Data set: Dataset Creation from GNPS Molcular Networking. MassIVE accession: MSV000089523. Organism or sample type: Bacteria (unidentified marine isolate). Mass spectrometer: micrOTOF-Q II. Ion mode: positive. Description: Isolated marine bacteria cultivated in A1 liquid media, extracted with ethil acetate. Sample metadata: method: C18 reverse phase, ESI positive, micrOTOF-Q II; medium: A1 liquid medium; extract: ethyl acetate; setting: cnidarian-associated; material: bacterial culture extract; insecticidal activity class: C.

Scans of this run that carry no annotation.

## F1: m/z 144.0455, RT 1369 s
strong (>30%): 113.029 112.022
medium (5-30%): 116.057 115.021 111.927

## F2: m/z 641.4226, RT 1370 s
strong (>30%): 347.249 641.415
medium (5-30%): 348.253
weak (<5%): 639.369 319.183 583.309 335.183 349.253 174.126 331.205

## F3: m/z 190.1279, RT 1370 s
strong (>30%): 134.063 119.048 130.061 118.060 145.100 104.046 106.080 103.055 105.050 142.058
medium (5-30%): 144.071 115.067 117.070 128.134 88.009 146.088 128.061 91.028 111.092 93.117 111.040

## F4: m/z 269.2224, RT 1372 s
strong (>30%): 98.982 91.047 130.066
medium (5-30%): 93.062 132.088 115.051 135.073 95.066 99.980 112.047 126.038 117.068 174.131 258.093 261.122 131.071 92.039 106.060 116.076 262.142 195.953

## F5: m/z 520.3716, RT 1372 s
strong (>30%): 347.248
medium (5-30%): 348.254 132.079 518.353 349.249 288.090
weak (<5%): 492.252 118.065 130.158 508.290 466.238 317.203 266.072 174.129 507.289 404.133 345.191 493.294 461.295

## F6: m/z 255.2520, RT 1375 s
strong (>30%): 130.160 131.162
medium (5-30%): 156.139

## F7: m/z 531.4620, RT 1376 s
strong (>30%): 277.225
medium (5-30%): 278.228 318.252
weak (<5%): 319.254

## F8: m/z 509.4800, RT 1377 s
strong (>30%): 130.160
medium (5-30%): 255.248 131.161 156.138 256.249

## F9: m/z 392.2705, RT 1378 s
strong (>30%): 345.230 315.188 347.246 390.301 271.222 390.409 112.080
medium (5-30%): 134.088 375.240 145.084 286.174 373.221 346.218 120.083 358.205 106.061 122.085 307.699 174.128 303.667 292.120 304.092 299.166 364.289 194.096 330.198 118.055 355.325 128.140 377.121 153.005 344.078 372.171 281.282 313.139 319.151

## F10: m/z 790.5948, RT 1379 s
strong (>30%): 790.585
medium (5-30%): 773.554 775.527 774.564 605.542 619.464 350.258 537.312 783.978 349.267 776.548 408.297 465.346 272.228
weak (<5%): 318.257 777.547 425.307 538.237 292.225 133.080 107.963 407.269 387.272 519.356 291.220 446.327 400.374 556.963 185.179 396.254 430.293 451.259 347.250 453.289 483.323 588.339

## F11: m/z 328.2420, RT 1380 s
strong (>30%): 271.214 130.158
medium (5-30%): 272.214 130.057 313.177 144.084 314.177 326.303 298.680 269.212 273.205 324.137 117.057 269.110 268.295 103.045 115.070 282.182 300.155 145.090 105.065 280.261 307.157 272.097 100.082 172.128

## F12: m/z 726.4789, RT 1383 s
strong (>30%): 383.332
medium (5-30%): 384.340 724.486 365.318 309.116 694.450 385.339 534.297 537.474
weak (<5%): 408.308 565.294 535.293 471.298 111.043 99.076 97.026 347.245 401.325 723.413 566.288 388.254 552.346 130.151 345.251 366.324 695.474 472.275 399.342 529.396 538.481 415.257 368.317 386.360 431.290

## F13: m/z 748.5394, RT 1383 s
strong (>30%): 748.538
medium (5-30%): 731.510 732.517 365.150 746.494 368.308
weak (<5%): 733.520 347.096 431.276 408.314 350.123 366.138 353.208 331.197 386.319 495.335 361.217 133.092 430.297 745.502 309.156 591.365 440.252 494.222 290.183 401.270 273.237 489.192 729.372 364.254 492.338 349.762 497.318 402.266 438.223 545.350

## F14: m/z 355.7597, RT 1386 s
strong (>30%): 355.758
medium (5-30%): 118.064 158.094 291.182 347.254 106.066 134.095 275.160 301.164 130.151 354.223 145.085
weak (<5%): 119.069 310.180 107.085 311.192 285.140 289.178 307.215 131.069 174.126 264.143 294.115 338.323 340.224 336.194 270.218 305.168 354.093 168.071 114.021 141.149 342.742

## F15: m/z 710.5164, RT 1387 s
strong (>30%): 710.510
medium (5-30%): 130.161 347.247 708.472
weak (<5%): 348.248 707.471 290.169 131.161 403.254 535.343 372.248 581.368 524.467 363.235 582.369 523.469 694.432 659.451 537.493 349.226 445.320 333.201 455.295 467.121 361.236 676.350 391.241 388.277 457.224 411.171 534.367 459.262 383.333 275.163 314.338 574.418

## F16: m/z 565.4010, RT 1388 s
strong (>30%): 516.338 531.355 563.317 517.346
medium (5-30%): 293.167 105.067 396.323 134.095 532.361 377.220 267.190 118.063 389.215 509.287 308.212 294.157 386.247 106.063 97.094 548.301 545.358 309.196 319.197 387.268 397.334 394.216 395.324 518.322 546.316 392.248 533.362 332.242 496.228 562.340 547.335 402.264

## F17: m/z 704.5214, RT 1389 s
strong (>30%): 704.518
medium (5-30%): 687.489 688.490 565.522 566.529 534.330 702.451
weak (<5%): 309.188 361.225 387.218 353.223 369.255 459.177 441.276 689.463 330.211 504.524 339.219 355.239 677.400 675.341 701.359 311.194 317.253 411.248 117.089 347.243 547.321 491.285 493.356 331.230 477.255 537.250 671.428 321.232 570.299

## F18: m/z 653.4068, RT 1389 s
strong (>30%): 105.067
medium (5-30%): 373.216 347.239 355.229 356.222 537.472
weak (<5%): 359.236 425.216 133.085 431.276 339.204 636.333 592.842 651.422 348.245 399.221 537.278 635.383 293.213 131.085 330.149 335.223 301.161 277.222 308.143 346.213 319.180 398.337 309.183 374.209 296.161 408.192 457.256 611.378 333.182 480.222

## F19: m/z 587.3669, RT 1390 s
strong (>30%): 105.065
medium (5-30%): 526.304 570.292 339.252 106.067 585.328 534.315 329.188 417.241 371.227 560.339 373.222 460.329 305.135 282.174 372.244 429.324 573.403 453.211 317.117 502.281 359.080 313.131 286.124 401.248 471.243 291.199 333.133 349.175 530.309 385.247 301.170 363.190 577.178 414.215 333.677

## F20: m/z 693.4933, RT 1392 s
strong (>30%): 347.248
medium (5-30%): 348.252 693.487 520.368
weak (<5%): 174.130 349.250 691.415

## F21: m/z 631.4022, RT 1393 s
strong (>30%): 105.069
medium (5-30%): 629.422 572.388 106.069 361.180 404.168 573.403 133.088
weak (<5%): 131.085 516.321 362.150 103.048 388.174 360.254 373.214 270.153 599.392 121.065 287.188 455.268 308.210 593.347 347.219 504.294 401.226 485.323 415.291 617.377 616.318 313.176 359.210 371.282 628.513 547.332 597.209 598.357

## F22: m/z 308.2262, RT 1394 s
strong (>30%): 308.226 267.187
medium (5-30%): 134.092 268.184 301.173
weak (<5%): 291.220 300.153 109.104 158.100 263.229 117.054 306.189 272.125 130.055 299.166 293.106 106.080 120.078 287.164 130.153 131.069 159.095 260.128 305.101 267.056 107.071 154.061 253.055

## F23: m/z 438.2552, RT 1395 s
strong (>30%): 438.256 305.167
medium (5-30%): 436.380 134.096 387.284 119.078 333.201 381.254 261.134 403.776 350.277 93.056 372.116 131.074 164.106 405.270 368.017 105.071 354.217 361.207 422.276 143.076 255.111 273.147 282.176 353.193 371.243 296.207 359.228 262.142 308.106 391.255 130.156 408.710 302.292 347.244

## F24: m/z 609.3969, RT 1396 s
strong (>30%): 105.068
medium (5-30%): 103.049 373.210 106.076
weak (<5%): 313.187 328.189 607.323 303.192 347.238 270.163 304.183 293.185 444.236 133.085 320.195 403.224 441.259 354.201 591.349 292.216 414.287 131.079 573.305 590.333 417.261

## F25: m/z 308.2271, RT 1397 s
strong (>30%): 308.227 267.188
medium (5-30%): 268.183 158.101 131.070
weak (<5%): 291.234 130.159 118.060 305.107 117.062 144.084 301.167 280.199 273.214 306.120 157.090 267.785 263.235 150.035 259.121 143.083 284.130

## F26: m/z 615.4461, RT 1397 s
strong (>30%): 615.445 362.183
medium (5-30%): 347.159 613.409 363.183 599.433 348.165
weak (<5%): 105.069 364.185 331.216 600.445 330.206 459.280 533.367 377.201 133.084 353.218 361.220 449.254 130.160 359.236 531.324

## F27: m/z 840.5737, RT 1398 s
strong (>30%): 840.563 670.478 347.252
medium (5-30%): 823.550 497.362 348.274 671.505 825.527 498.347 457.279 402.224 727.379 278.216 413.262 334.153 366.153 485.255 836.457 433.278 455.277 281.222 327.108 360.219 431.247 533.315 577.416 626.275 323.206 595.242 713.420 130.159 314.146 343.203 526.291 632.018 648.334

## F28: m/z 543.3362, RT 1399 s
strong (>30%): 105.070
medium (5-30%): 541.339 490.286 373.215 431.283 476.268 292.053 392.233 418.201 121.072 516.289 356.199 335.207 118.059 528.286 269.151 540.333 289.154 389.214 313.181 362.232 317.159 333.145 136.071 278.143 294.103 434.223 303.125 297.178 369.243 372.241 301.114 311.293 387.263 505.827 109.098

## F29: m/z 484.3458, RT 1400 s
strong (>30%): 110.059 484.343
medium (5-30%): 111.062
weak (<5%): 466.337

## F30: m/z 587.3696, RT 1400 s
strong (>30%): 105.070
medium (5-30%): 106.073
weak (<5%): 103.049 353.215 373.218 269.155 585.379 459.285 283.266 573.364 327.180 341.185 385.243 309.185 313.182 534.289 374.216 343.227 307.168 327.273 371.231 389.219 333.158 339.199 95.078

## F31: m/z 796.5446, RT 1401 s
strong (>30%): 796.545
medium (5-30%): 779.522 780.537
weak (<5%): 408.315 781.511 121.064 277.221 347.257 344.219 353.237 480.150 411.241 647.437 371.260 337.254 309.190 409.327 359.249 327.202 387.282 715.367 483.283 259.086 360.760 317.038 385.230 358.211 293.178 487.192 783.346 147.077 422.244 488.302 294.231 305.233 319.226

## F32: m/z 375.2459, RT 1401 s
strong (>30%): 132.078 118.063 105.068 130.068 106.062 373.246
medium (5-30%): 345.232 371.239 174.124 274.152 373.358 301.184 358.254 158.095 341.225 131.076 349.225 344.235 145.093 303.176 134.094 329.209 361.181 335.206 359.236 257.138 273.188 318.212 291.178 331.191 357.268 278.135 314.179 107.070 305.168 315.194

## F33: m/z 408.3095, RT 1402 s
strong (>30%): 408.313
medium (5-30%): 406.334
weak (<5%): 107.079 406.128 371.237 290.161 331.221 132.078 326.272 357.267 283.241 387.264 251.862 388.292 348.257 279.161 392.285 294.216 315.164 251.054 280.711 321.680 404.246 284.152 323.169 326.133 288.096 352.145 375.231 380.295 265.158 273.207 328.705 150.056 339.192 302.169

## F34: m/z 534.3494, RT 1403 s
strong (>30%): 478.282 363.243 532.368 534.349 265.132 305.166 479.289
medium (5-30%): 359.246 519.325 364.256 266.143 290.140 132.079 360.254 306.172 287.146 174.122 504.315 480.297 476.265 520.312 361.235 329.194 333.194 134.095 275.112
weak (<5%): 146.097 357.241 404.298 420.246 277.142 477.278 277.222 105.074 303.154 355.360

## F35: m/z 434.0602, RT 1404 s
strong (>30%): 416.048 299.052 432.347 360.030
medium (5-30%): 267.080 434.063 356.083 300.046 415.247 331.208 273.024 416.266 361.213 417.068 268.094 355.217 403.317 309.081 338.059 359.246 278.103 262.008 304.173 323.207 414.331 109.005 280.111 301.227 319.125 333.232 357.222 377.223 393.294 109.108 270.187 302.082

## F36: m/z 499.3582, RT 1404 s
strong (>30%): 105.070 124.075
medium (5-30%): 327.292 106.068 481.217 319.187 103.054 482.210 485.350 497.260 341.185 117.083 488.188 328.281 133.084 313.280 95.079 387.286 417.240 163.069 269.153 464.280 125.072 313.167 445.285 353.202 309.224 484.369 385.272 479.209 484.211 372.253 104.063 327.179 379.021 407.722

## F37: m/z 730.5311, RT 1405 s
strong (>30%): 730.525
medium (5-30%): 408.306 333.189 385.263 347.257 538.495 597.341 728.476 401.251 371.247 101.063 367.189 387.250 331.225 384.335 537.480 443.259 727.458 322.203 332.219 478.232 564.327 568.144 403.268 475.153 593.281 714.494 539.501 541.214 697.422 320.066 442.809 544.354 655.262 477.293 520.138

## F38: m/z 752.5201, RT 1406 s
strong (>30%): 752.514
medium (5-30%): 735.493 736.487
weak (<5%): 737.489 121.066 277.219 750.462 371.245 569.260 353.208 544.349 750.632 133.083 387.272 624.382 349.221 749.487 299.178 441.280 321.234 593.424 372.259 409.293 559.381 735.289 309.176 375.251 583.284 734.466 433.292 361.227 623.358 347.250 566.279 620.437 541.375

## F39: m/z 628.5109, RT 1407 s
strong (>30%): 628.510
weak (<5%): 347.246 626.344 255.246 626.487 360.237 490.294 359.237 377.181 331.206 456.292 526.254 625.354 341.205 309.195 107.076 370.239 285.246 381.223 431.259 597.367 333.166 415.257 473.221 303.236 372.215 391.209 507.303 299.187 320.180 609.345 270.710 468.229 571.376 612.273 109.120

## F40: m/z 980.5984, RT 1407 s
strong (>30%): 980.596 105.065 347.258 554.187
medium (5-30%): 121.062 630.328 427.298 465.270 340.279 424.298 855.590 683.060 390.249 579.233 583.277 521.271 455.325 726.488 246.175 405.332 511.365 583.026 948.679 431.401 226.129 617.366 741.264 379.296 451.280 621.243 663.410 819.394 380.346 520.054 525.279 534.447
